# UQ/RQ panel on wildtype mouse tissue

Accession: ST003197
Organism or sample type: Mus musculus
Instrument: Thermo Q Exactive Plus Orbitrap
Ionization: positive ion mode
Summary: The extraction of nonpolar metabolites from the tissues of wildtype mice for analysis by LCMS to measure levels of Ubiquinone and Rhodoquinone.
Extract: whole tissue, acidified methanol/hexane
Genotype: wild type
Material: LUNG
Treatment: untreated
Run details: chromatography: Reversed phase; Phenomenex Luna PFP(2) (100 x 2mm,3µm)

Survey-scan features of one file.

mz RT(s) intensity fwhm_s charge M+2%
782.576 29 2.7e5 4 1 -
834.607 29 2.4e5 4 1 -
700.529 29 2.3e5 5 - -
780.586 29 1.6e5 4 1 -
756.555 29 1.5e5 3 1 -
641.368 29 9.9e4 3 - -
808.597 29 8.6e4 5 1 -
813.683 29 8.5e4 6 1 -
738.553 29 7.6e4 5 1 -
786.604 29 7.3e4 4 - -
651.535 29 1.1e5 6 1 -
652.411 29 1.9e5 2 1 10
696.438 29 1.2e5 2 1 -
718.539 29 9.6e4 5 1 -
686.313 29 3.3e5 1 1 18
608.386 29 2.4e5 2 1 7
907.422 29 1.7e5 1 1 -
663.455 29 3.6e5 6 1 -
774.541 37 8.1e4 16 - -
834.615 38 9.8e4 86 1 -
724.529 38 3.5e5 26 1 -
750.544 38 6.2e5 38 1 -
748.527 38 1.6e5 39 - -
700.529 38 1.1e5 38 1 -
887.566 38 1.2e5 69 1 -
752.555 39 1.7e5 16 - -
762.569 40 7.0e4 7 - -
746.579 40 7.3e4 6 - -
756.553 42 1.7e5 5 1 -
909.546 43 1.3e5 5 1 -
814.542 43 1.5e5 13 1 29
663.455 44 2.5e5 6 1 15
680.485 44 8.4e4 1 1 -
904.593 44 1.9e5 54 1 21
772.523 44 1.5e5 5 - -
771.523 44 9.3e4 2 2 -
749.522 44 1.4e5 3 2 -
727.503 45 1.1e5 1 2 -
705.487 46 1.1e5 2 2 -
683.475 46 1.0e5 2 2 -
661.462 47 9.8e4 2 2 -
639.449 48 8.9e4 2 2 -
617.435 48 8.6e4 2 2 -
928.620 49 8.2e4 2 1 23
790.553 50 1.0e5 17 - -
884.595 50 2.0e5 2 1 15
840.569 51 3.7e5 2 1 14
796.548 53 6.1e5 2 1 15
789.461 53 9.9e4 1 - -
768.542 53 2.6e6 2 1 14
751.519 53 7.6e5 2 - -
773.494 53 5.4e5 2 1 14
789.468 53 9.9e4 2 - -
752.518 53 8.9e5 2 1 11
663.454 54 2.4e5 8 - -
708.491 55 9.4e5 2 1 11
664.463 57 1.2e6 2 1 10
620.438 58 1.2e6 2 1 8
685.391 62 8.4e4 2 1 -
641.367 62 9.1e4 2 1 -
793.558 62 4.7e5 61 - -
762.598 63 7.2e4 3 - -
792.555 63 9.3e5 63 - -
726.543 63 1.7e5 66 1 -
762.599 70 7.5e4 7 - -
663.455 71 3.6e5 4 - -
762.579 71 7.2e4 1 - -
719.543 73 1.6e5 67 - -
663.454 78 3.4e5 1 1 15
718.539 79 3.4e5 73 - -
616.177 97 1.5e5 8 - -
663.454 99 4.0e5 1 1 12
680.482 99 6.9e4 2 1 -
663.454 117 3.4e5 1 1 14
680.481 125 8.3e4 2 1 -
663.454 125 4.2e5 5 1 12
641.367 129 1.3e5 1 1 -
685.391 129 1.2e5 1 1 -
729.420 129 9.0e4 1 1 -
776.559 130 8.3e5 92 1 -
641.366 139 9.0e4 2 1 15
663.454 139 6.0e5 2 1 12
680.481 139 9.7e4 1 1 12
685.391 141 7.1e4 5 1 -
745.558 142 1.7e5 104 - -
744.555 146 3.9e5 98 - -
663.454 162 6.1e5 1 1 12
680.481 162 8.7e4 2 1 -
641.367 172 7.3e4 4 - -
663.455 194 4.4e5 2 1 12
641.367 194 1.5e5 2 1 14
685.393 194 1.1e5 2 1 -
729.421 194 9.0e4 2 1 -
663.454 204 2.1e5 9 - -
663.455 219 2.0e5 6 1 15
700.574 228 1.2e5 7 - -
701.566 229 8.1e4 19 - -
663.455 232 4.3e5 9 - -
762.600 234 1.1e5 4 - -
680.481 234 7.3e4 15 - -
